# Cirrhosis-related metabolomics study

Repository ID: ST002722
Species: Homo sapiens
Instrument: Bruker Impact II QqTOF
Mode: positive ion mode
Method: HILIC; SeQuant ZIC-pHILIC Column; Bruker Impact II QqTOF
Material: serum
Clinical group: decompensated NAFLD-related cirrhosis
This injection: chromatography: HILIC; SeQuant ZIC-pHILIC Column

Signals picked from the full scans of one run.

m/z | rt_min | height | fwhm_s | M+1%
887.572 | 3.02 | 8.3e2 | 18 | -
329.250 | 3.06 | 2.5e3 | 15 | -
289.260 | 3.06 | 1.5e3 | 20 | -
784.555 | 3.06 | 1.2e3 | 68 | -
669.479 | 3.06 | 1.0e3 | 35 | -
719.009 | 3.06 | 7.7e2 | 18 | -
465.292 | 3.11 | 2.6e3 | 26 | -
649.263 | 3.11 | 1.5e3 | 44 | -
410.334 | 3.11 | 1.2e3 | 38 | -
681.287 | 3.11 | 1.0e3 | 41 | -
715.513 | 3.11 | 1.0e3 | 33 | -
725.113 | 3.11 | 9.4e2 | 27 | -
883.376 | 3.11 | 8.3e2 | 32 | -
132.107 | 3.16 | 2.3e3 | 179 | -
128.112 | 3.16 | 1.5e3 | 12 | -
400.264 | 3.16 | 8.4e2 | 23 | -
809.177 | 3.16 | 7.9e2 | 21 | -
655.454 | 3.16 | 7.7e2 | 29 | -
872.120 | 3.16 | 6.3e2 | 18 | -
280.183 | 3.21 | 2.2e3 | 15 | -
192.112 | 3.21 | 2.1e3 | 12 | -
726.515 | 3.21 | 1.7e3 | 126 | -
739.131 | 3.21 | 1.1e3 | 91 | -
261.140 | 3.21 | 1.1e3 | 18 | -
897.642 | 3.21 | 9.2e2 | 23 | -
577.490 | 3.21 | 9.1e2 | 29 | -
886.872 | 3.21 | 6.4e2 | 32 | -
225.119 | 3.26 | 1.9e3 | 29 | -
517.341 | 3.26 | 1.4e3 | 35 | -
361.229 | 3.26 | 1.1e3 | 29 | -
347.169 | 3.26 | 8.9e2 | 38 | -
861.357 | 3.26 | 8.2e2 | 21 | -
814.324 | 3.26 | 7.8e2 | 23 | -
200.151 | 3.31 | 1.3e3 | 20 | -
741.927 | 3.31 | 7.1e2 | 23 | -
713.309 | 3.36 | 1.2e3 | 103 | -
781.550 | 3.36 | 1.1e3 | 41 | -
356.236 | 3.36 | 9.1e2 | 29 | -
209.145 | 3.36 | 7.4e2 | 12 | -
846.592 | 3.36 | 6.5e2 | 23 | -
882.613 | 3.41 | 1.2e3 | 20 | -
730.919 | 3.41 | 1.0e3 | 32 | -
122.086 | 3.41 | 1.0e3 | 23 | -
887.573 | 3.41 | 7.7e2 | 27 | -
736.730 | 3.46 | 1.2e3 | 18 | -
788.766 | 3.46 | 8.3e2 | 35 | -
843.598 | 3.50 | 7.9e2 | 32 | -
199.151 | 3.55 | 2.6e3 | 12 | -
86.100 | 3.55 | 1.5e3 | 97 | -
448.313 | 3.55 | 1.4e3 | 23 | -
877.577 | 3.55 | 9.0e2 | 26 | -
897.633 | 3.55 | 8.0e2 | 20 | -
125.101 | 3.60 | 1.2e3 | 15 | -
722.311 | 3.60 | 1.0e3 | 38 | -
741.029 | 3.60 | 8.4e2 | 23 | -
783.360 | 3.65 | 1.8e3 | 77 | -
233.102 | 3.65 | 1.8e3 | 24 | -
736.721 | 3.65 | 1.6e3 | 21 | -
736.925 | 3.65 | 1.3e3 | 71 | -
718.913 | 3.65 | 1.3e3 | 59 | -
879.611 | 3.65 | 1.1e3 | 50 | -
377.142 | 3.65 | 9.7e2 | 21 | -
736.125 | 3.65 | 8.3e2 | 21 | -
719.706 | 3.65 | 8.3e2 | 33 | -
280.182 | 3.65 | 7.9e2 | 21 | -
736.524 | 3.70 | 2.1e3 | 83 | -
141.060 | 3.70 | 1.8e3 | 32 | -
756.736 | 3.70 | 1.2e3 | 26 | -
713.108 | 3.70 | 1.1e3 | 24 | -
347.212 | 3.70 | 9.8e2 | 15 | -
709.172 | 3.70 | 7.5e2 | 18 | -
755.703 | 3.70 | 6.8e2 | 32 | -
777.155 | 3.75 | 1.4e3 | 96 | -
111.060 | 3.75 | 1.3e3 | 30 | -
745.731 | 3.75 | 1.2e3 | 47 | -
191.097 | 3.75 | 1.1e3 | 53 | -
765.352 | 3.80 | 1.4e3 | 56 | -
682.491 | 3.80 | 1.3e3 | 117 | -
838.994 | 3.80 | 1.1e3 | 38 | -
842.002 | 3.80 | 9.8e2 | 18 | -
695.897 | 3.80 | 9.5e2 | 50 | -
347.207 | 3.85 | 1.9e3 | 24 | -
745.330 | 3.85 | 1.7e3 | 98 | -
748.136 | 3.85 | 1.3e3 | 94 | -
763.346 | 3.85 | 1.3e3 | 83 | -
266.088 | 3.85 | 1.2e3 | 30 | -
782.556 | 3.85 | 1.1e3 | 24 | -
742.928 | 3.85 | 1.0e3 | 27 | -
862.602 | 3.85 | 9.9e2 | 38 | -
725.315 | 3.85 | 9.5e2 | 24 | -
684.822 | 3.85 | 8.4e2 | 21 | -
131.123 | 3.90 | 2.4e3 | 164 | -
516.324 | 3.90 | 2.0e3 | 30 | -
762.344 | 3.90 | 1.6e3 | 45 | -
853.601 | 3.90 | 1.5e3 | 68 | -
797.567 | 3.90 | 1.4e3 | 68 | -
879.621 | 3.90 | 1.4e3 | 68 | -
850.606 | 3.90 | 1.4e3 | 21 | -
772.146 | 3.90 | 1.4e3 | 62 | -
72.084 | 3.90 | 1.3e3 | 59 | -
466.322 | 3.90 | 1.2e3 | 18 | -
826.995 | 3.90 | 1.2e3 | 21 | -
261.139 | 3.90 | 1.2e3 | 15 | -
342.219 | 3.90 | 1.1e3 | 33 | -
699.831 | 3.90 | 1.1e3 | 27 | -
726.181 | 3.90 | 1.1e3 | 87 | -
725.117 | 3.90 | 1.0e3 | 68 | -
745.929 | 3.90 | 9.5e2 | 24 | -
824.784 | 3.90 | 8.1e2 | 24 | -
859.599 | 3.90 | 7.9e2 | 29 | -
690.085 | 3.90 | 7.6e2 | 30 | -
203.134 | 3.95 | 2.1e3 | 15 | -
809.571 | 3.95 | 1.7e3 | 18 | -
135.085 | 3.95 | 1.6e3 | 45 | -
757.542 | 3.95 | 1.5e3 | 44 | -
156.108 | 3.95 | 1.5e3 | 47 | -
269.234 | 3.95 | 1.3e3 | 21 | -
730.526 | 3.95 | 1.2e3 | 38 | 95
716.310 | 3.95 | 1.2e3 | 42 | -
663.471 | 3.95 | 1.2e3 | 18 | -
810.172 | 3.95 | 1.0e3 | 53 | -
704.831 | 3.95 | 9.5e2 | 27 | -
772.348 | 3.95 | 9.5e2 | 50 | -
584.269 | 3.95 | 8.5e2 | 12 | -
812.175 | 3.95 | 7.9e2 | 30 | -
704.900 | 3.95 | 7.7e2 | 41 | -
195.108 | 4.00 | 2.6e3 | 71 | -
248.156 | 4.00 | 2.4e3 | 71 | -
177.097 | 4.00 | 2.4e3 | 65 | -
416.324 | 4.00 | 1.9e3 | 24 | -
765.944 | 4.00 | 1.7e3 | 90 | -
836.193 | 4.00 | 1.5e3 | 59 | -
783.355 | 4.00 | 1.5e3 | 41 | -
844.797 | 4.00 | 1.5e3 | 47 | -
518.337 | 4.00 | 1.4e3 | 24 | -
631.248 | 4.00 | 1.3e3 | 36 | -
829.588 | 4.00 | 1.3e3 | 78 | -
785.763 | 4.00 | 1.1e3 | 99 | -
856.601 | 4.00 | 9.1e2 | 44 | -
871.017 | 4.00 | 9.1e2 | 24 | -
858.104 | 4.00 | 8.7e2 | 15 | -
867.814 | 4.00 | 7.3e2 | 38 | -
692.894 | 4.00 | 7.0e2 | 33 | -
214.187 | 4.05 | 2.0e3 | 15 | -
742.527 | 4.05 | 1.8e3 | 88 | -
800.769 | 4.05 | 1.8e3 | 44 | -
771.749 | 4.05 | 1.7e3 | 118 | -
687.490 | 4.05 | 1.6e3 | 94 | -
760.342 | 4.05 | 1.5e3 | 100 | -
824.384 | 4.05 | 1.5e3 | 74 | -
835.992 | 4.05 | 1.4e3 | 68 | -
742.728 | 4.05 | 1.3e3 | 112 | -
835.794 | 4.05 | 1.3e3 | 80 | -
583.262 | 4.05 | 1.3e3 | 59 | -
721.683 | 4.05 | 1.3e3 | 55 | -
391.204 | 4.05 | 1.2e3 | 15 | -
859.208 | 4.05 | 1.2e3 | 55 | -
132.085 | 4.05 | 1.2e3 | 12 | -
862.409 | 4.05 | 1.1e3 | 30 | -
163.081 | 4.05 | 1.1e3 | 21 | -
698.496 | 4.05 | 1.0e3 | 15 | -
774.151 | 4.05 | 1.0e3 | 39 | -
734.121 | 4.05 | 9.8e2 | 83 | -
923.652 | 4.05 | 9.5e2 | 59 | -
459.267 | 4.09 | 1.6e3 | 30 | -
771.948 | 4.09 | 1.6e3 | 109 | -
751.334 | 4.09 | 1.5e3 | 74 | -
714.175 | 4.09 | 1.5e3 | 56 | -
818.781 | 4.09 | 1.5e3 | 47 | -
838.597 | 4.09 | 1.4e3 | 74 | -
807.171 | 4.09 | 1.4e3 | 50 | -
809.178 | 4.09 | 1.3e3 | 41 | -
736.359 | 4.09 | 1.2e3 | 38 | -
788.761 | 4.09 | 1.1e3 | 53 | -
726.348 | 4.09 | 1.0e3 | 18 | -
695.494 | 4.09 | 9.9e2 | 45 | -
741.525 | 4.09 | 9.5e2 | 78 | -
687.658 | 4.09 | 9.4e2 | 27 | -
778.152 | 4.09 | 9.3e2 | 37 | -
133.057 | 4.14 | 2.4e3 | 36 | -
526.273 | 4.14 | 2.0e3 | 24 | -
191.170 | 4.14 | 2.0e3 | 185 | -
794.965 | 4.14 | 2.0e3 | 62 | -
797.968 | 4.14 | 1.8e3 | 75 | -
281.167 | 4.14 | 1.6e3 | 33 | -
771.352 | 4.14 | 1.5e3 | 45 | -
754.136 | 4.14 | 1.5e3 | 121 | -
774.749 | 4.14 | 1.5e3 | 84 | -
738.526 | 4.14 | 1.4e3 | 91 | -
823.987 | 4.14 | 1.4e3 | 59 | -
821.184 | 4.14 | 1.3e3 | 85 | -
700.313 | 4.14 | 1.3e3 | 21 | -
856.207 | 4.14 | 1.3e3 | 46 | -
777.753 | 4.14 | 1.3e3 | 118 | -
701.836 | 4.14 | 1.3e3 | 32 | 75
859.407 | 4.14 | 1.3e3 | 59 | -
798.366 | 4.14 | 1.2e3 | 81 | -
711.509 | 4.14 | 1.2e3 | 56 | -
850.404 | 4.14 | 1.2e3 | 81 | -
858.606 | 4.14 | 1.2e3 | 46 | -
731.118 | 4.14 | 1.1e3 | 42 | -
806.176 | 4.14 | 9.4e2 | 24 | -
724.182 | 4.14 | 9.1e2 | 21 | -
782.574 | 4.19 | 2.5e3 | 41 | -
809.774 | 4.19 | 1.9e3 | 71 | -
830.190 | 4.19 | 1.8e3 | 50 | -
765.745 | 4.19 | 1.7e3 | 59 | -
809.579 | 4.19 | 1.6e3 | 71 | -
774.949 | 4.19 | 1.6e3 | 53 | -
815.780 | 4.19 | 1.5e3 | 53 | -
835.591 | 4.19 | 1.5e3 | 88 | -
753.938 | 4.19 | 1.5e3 | 121 | -
865.604 | 4.19 | 1.5e3 | 21 | -
876.618 | 4.19 | 1.5e3 | 32 | -
751.732 | 4.19 | 1.5e3 | 44 | -
820.982 | 4.19 | 1.5e3 | 47 | -
248.076 | 4.19 | 1.4e3 | 21 | -
748.365 | 4.19 | 1.4e3 | 21 | -
807.574 | 4.19 | 1.3e3 | 32 | -
745.131 | 4.19 | 1.3e3 | 36 | -
830.388 | 4.19 | 1.3e3 | 55 | -
838.988 | 4.19 | 1.3e3 | 31 | -
730.919 | 4.19 | 1.3e3 | 50 | -
739.726 | 4.19 | 1.3e3 | 97 | -
783.756 | 4.19 | 1.2e3 | 85 | -
791.764 | 4.19 | 1.2e3 | 97 | 78
865.411 | 4.19 | 1.2e3 | 41 | -
833.389 | 4.19 | 1.2e3 | 38 | -
864.816 | 4.19 | 1.1e3 | 30 | -
826.787 | 4.19 | 1.1e3 | 27 | -
711.676 | 4.19 | 1.1e3 | 46 | -
826.583 | 4.19 | 1.1e3 | 48 | -
728.690 | 4.19 | 1.1e3 | 41 | -
785.554 | 4.19 | 1.0e3 | 62 | -
767.542 | 4.19 | 1.0e3 | 15 | -
861.608 | 4.19 | 1.0e3 | 65 | -
850.205 | 4.19 | 1.0e3 | 27 | -
694.832 | 4.19 | 1.0e3 | 42 | -
905.620 | 4.19 | 1.0e3 | 49 | -
883.622 | 4.19 | 1.0e3 | 62 | -
876.817 | 4.19 | 9.6e2 | 30 | -
836.392 | 4.19 | 9.4e2 | 35 | -
868.012 | 4.19 | 9.4e2 | 59 | -
952.673 | 4.19 | 9.1e2 | 18 | -
232.161 | 4.24 | 2.3e3 | 45 | -
736.528 | 4.24 | 2.3e3 | 24 | -
844.599 | 4.24 | 1.9e3 | 50 | -
794.765 | 4.24 | 1.7e3 | 47 | -
777.354 | 4.24 | 1.7e3 | 81 | -
751.535 | 4.24 | 1.6e3 | 117 | -
815.381 | 4.24 | 1.6e3 | 68 | -
832.796 | 4.24 | 1.6e3 | 62 | -
777.950 | 4.24 | 1.5e3 | 59 | -
847.600 | 4.24 | 1.5e3 | 112 | -
757.337 | 4.24 | 1.5e3 | 68 | -
841.795 | 4.24 | 1.5e3 | 35 | -
759.741 | 4.24 | 1.5e3 | 118 | -
818.181 | 4.24 | 1.4e3 | 62 | -
817.983 | 4.24 | 1.4e3 | 53 | -
824.186 | 4.24 | 1.4e3 | 91 | -
740.861 | 4.24 | 1.4e3 | 49 | 56
769.146 | 4.24 | 1.4e3 | 68 | -
798.565 | 4.24 | 1.4e3 | 30 | -
829.988 | 4.24 | 1.3e3 | 76 | -
897.637 | 4.24 | 1.3e3 | 32 | -
850.797 | 4.24 | 1.3e3 | 46 | -
731.187 | 4.24 | 1.3e3 | 52 | 127
728.513 | 4.24 | 1.2e3 | 41 | -
853.408 | 4.24 | 1.2e3 | 47 | -
891.628 | 4.24 | 1.2e3 | 27 | -
788.551 | 4.24 | 1.2e3 | 21 | -
753.736 | 4.24 | 1.2e3 | 36 | -
804.170 | 4.24 | 1.2e3 | 78 | -
682.654 | 4.24 | 1.2e3 | 40 | -
753.033 | 4.24 | 1.1e3 | 53 | -
859.602 | 4.24 | 1.1e3 | 46 | -
833.593 | 4.24 | 1.1e3 | 34 | -
782.961 | 4.24 | 1.1e3 | 80 | -
873.620 | 4.24 | 1.0e3 | 15 | -
748.204 | 4.24 | 9.9e2 | 32 | 77
697.164 | 4.24 | 9.8e2 | 47 | -
72.085 | 4.24 | 9.7e2 | 69 | -
775.044 | 4.24 | 9.7e2 | 21 | 99
871.214 | 4.24 | 9.6e2 | 30 | -
885.622 | 4.24 | 9.6e2 | 18 | -
817.784 | 4.24 | 9.1e2 | 36 | -
865.211 | 4.24 | 9.1e2 | 52 | -
684.987 | 4.24 | 7.7e2 | 21 | -
784.595 | 4.29 | 2.0e3 | 35 | 52
768.545 | 4.29 | 1.9e3 | 68 | 53
762.943 | 4.29 | 1.8e3 | 59 | -
739.526 | 4.29 | 1.8e3 | 83 | -
786.158 | 4.29 | 1.7e3 | 80 | -
699.497 | 4.29 | 1.6e3 | 56 | -
815.576 | 4.29 | 1.6e3 | 62 | -
709.174 | 4.29 | 1.6e3 | 24 | -
792.360 | 4.29 | 1.5e3 | 76 | -
809.974 | 4.29 | 1.5e3 | 65 | -
733.725 | 4.29 | 1.5e3 | 71 | -
789.361 | 4.29 | 1.5e3 | 65 | -
818.380 | 4.29 | 1.5e3 | 56 | -
841.598 | 4.29 | 1.5e3 | 56 | -
809.375 | 4.29 | 1.5e3 | 53 | -
801.565 | 4.29 | 1.5e3 | 32 | -
836.588 | 4.29 | 1.4e3 | 108 | -
801.170 | 4.29 | 1.4e3 | 53 | -
754.337 | 4.29 | 1.4e3 | 112 | -
736.723 | 4.29 | 1.4e3 | 50 | -
748.730 | 4.29 | 1.4e3 | 59 | -
844.402 | 4.29 | 1.4e3 | 71 | -
847.798 | 4.29 | 1.4e3 | 77 | -
716.682 | 4.29 | 1.3e3 | 44 | 75
838.795 | 4.29 | 1.3e3 | 56 | -
795.365 | 4.29 | 1.3e3 | 47 | -
829.796 | 4.29 | 1.3e3 | 53 | -
783.953 | 4.29 | 1.2e3 | 68 | -
815.180 | 4.29 | 1.2e3 | 59 | -
821.782 | 4.29 | 1.2e3 | 18 | -
841.992 | 4.29 | 1.2e3 | 40 | -
745.733 | 4.29 | 1.2e3 | 15 | -
864.612 | 4.29 | 1.2e3 | 21 | -
775.148 | 4.29 | 1.2e3 | 71 | -
719.111 | 4.29 | 1.1e3 | 47 | -
728.319 | 4.29 | 1.1e3 | 27 | -
812.975 | 4.29 | 1.0e3 | 59 | -
707.005 | 4.29 | 1.0e3 | 46 | -
797.370 | 4.29 | 9.9e2 | 47 | -
778.548 | 4.29 | 9.8e2 | 41 | -
865.010 | 4.29 | 9.5e2 | 49 | -
862.210 | 4.29 | 9.5e2 | 49 | -
868.215 | 4.29 | 8.9e2 | 52 | -
811.571 | 4.29 | 8.7e2 | 24 | -
743.196 | 4.29 | 8.6e2 | 70 | -
750.868 | 4.29 | 8.2e2 | 61 | -
797.769 | 4.34 | 2.0e3 | 44 | -
818.578 | 4.34 | 2.0e3 | 61 | -
780.157 | 4.34 | 2.0e3 | 47 | 38
751.134 | 4.34 | 1.9e3 | 59 | -
803.772 | 4.34 | 1.9e3 | 91 | -
748.335 | 4.34 | 1.9e3 | 122 | -
786.558 | 4.34 | 1.9e3 | 77 | -
783.158 | 4.34 | 1.9e3 | 62 | -
812.377 | 4.34 | 1.8e3 | 59 | -
780.356 | 4.34 | 1.8e3 | 80 | -
850.599 | 4.34 | 1.8e3 | 65 | -
798.165 | 4.34 | 1.8e3 | 68 | -
760.141 | 4.34 | 1.8e3 | 50 | -
795.165 | 4.34 | 1.8e3 | 47 | -
821.382 | 4.34 | 1.7e3 | 53 | -
792.163 | 4.34 | 1.7e3 | 71 | -
780.751 | 4.34 | 1.7e3 | 62 | -
789.161 | 4.34 | 1.7e3 | 96 | -
768.946 | 4.34 | 1.7e3 | 71 | -
806.772 | 4.34 | 1.7e3 | 56 | -
786.359 | 4.34 | 1.6e3 | 68 | -
719.015 | 4.34 | 1.6e3 | 74 | -
812.176 | 4.34 | 1.6e3 | 15 | -
806.375 | 4.34 | 1.6e3 | 68 | 68
812.775 | 4.34 | 1.6e3 | 50 | -
862.612 | 4.34 | 1.6e3 | 45 | -
791.961 | 4.34 | 1.6e3 | 53 | -
730.516 | 4.34 | 1.6e3 | 23 | -
763.144 | 4.34 | 1.5e3 | 68 | -
788.963 | 4.34 | 1.5e3 | 115 | -
785.960 | 4.34 | 1.5e3 | 106 | -
830.586 | 4.34 | 1.5e3 | 70 | -
766.143 | 4.34 | 1.5e3 | 80 | -
826.984 | 4.34 | 1.5e3 | 62 | -
707.502 | 4.34 | 1.5e3 | 47 | -
692.161 | 4.34 | 1.3e3 | 32 | 71
801.366 | 4.34 | 1.3e3 | 61 | -
839.193 | 4.34 | 1.3e3 | 43 | -
780.954 | 4.34 | 1.3e3 | 53 | -
847.403 | 4.34 | 1.2e3 | 50 | -
800.373 | 4.34 | 1.2e3 | 65 | -
721.347 | 4.34 | 1.2e3 | 40 | -
694.665 | 4.34 | 1.2e3 | 87 | 83
745.699 | 4.34 | 1.2e3 | 43 | -
769.347 | 4.34 | 1.2e3 | 46 | -
870.615 | 4.34 | 1.1e3 | 40 | -
709.338 | 4.34 | 1.1e3 | 20 | -
697.000 | 4.34 | 1.0e3 | 96 | 128
737.122 | 4.34 | 9.0e2 | 37 | -
675.552 | 4.39 | 2.7e3 | 15 | -
237.140 | 4.39 | 2.6e3 | 27 | -
806.969 | 4.39 | 1.6e3 | 62 | -
800.969 | 4.39 | 1.5e3 | 59 | -
827.185 | 4.39 | 1.4e3 | 65 | -
803.971 | 4.39 | 1.4e3 | 62 | -
702.001 | 4.39 | 1.4e3 | 47 | -
723.518 | 4.39 | 1.4e3 | 23 | -
745.337 | 4.39 | 1.3e3 | 31 | -
741.192 | 4.39 | 1.3e3 | 56 | -
739.925 | 4.39 | 1.3e3 | 64 | -
766.345 | 4.39 | 1.3e3 | 80 | -
827.580 | 4.39 | 1.2e3 | 82 | -
714.009 | 4.39 | 1.2e3 | 18 | 115
704.339 | 4.39 | 1.1e3 | 52 | -
697.495 | 4.39 | 1.1e3 | 37 | -
699.667 | 4.39 | 1.1e3 | 99 | -
